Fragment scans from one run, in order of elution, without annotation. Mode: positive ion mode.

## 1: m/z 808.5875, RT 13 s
strong (>30%): 792.556 233.183 132.074
medium (5-30%): 808.579 599.411 511.825 497.206 362.827 264.781 255.156 193.130 193.121 191.906 132.083

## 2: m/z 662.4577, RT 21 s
strong (>30%): 607.361 399.236 277.185 259.204 131.076
medium (5-30%): 551.324 453.475 399.263 386.853 277.225 277.213 259.220 133.092 133.085

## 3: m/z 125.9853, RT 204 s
strong (>30%): 112.964 110.917

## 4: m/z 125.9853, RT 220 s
strong (>30%): 104.006 100.958
medium (5-30%): 104.019 100.969
weak (<5%): 104.032

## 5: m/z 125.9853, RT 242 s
strong (>30%): 110.036 100.956
medium (5-30%): 110.047 109.079 100.969
weak (<5%): 100.981

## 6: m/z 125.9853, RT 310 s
strong (>30%): 115.065 115.057

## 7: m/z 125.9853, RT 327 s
strong (>30%): 108.960
medium (5-30%): 100.013

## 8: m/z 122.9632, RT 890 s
strong (>30%): 122.962 109.942
medium (5-30%): 110.957 109.953 106.065 105.957 100.955
weak (<5%): 113.963 110.062 109.976 104.885 100.967

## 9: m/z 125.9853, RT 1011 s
strong (>30%): 112.958 110.022 104.959 100.958 100.953
medium (5-30%): 110.042
weak (<5%): 100.126

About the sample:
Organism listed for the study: Environmental
MS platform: Agilent 6545 LC/Q-TOF
Sample: material: ex vivo human gut microbiome community; treatment: lovastatin
Title: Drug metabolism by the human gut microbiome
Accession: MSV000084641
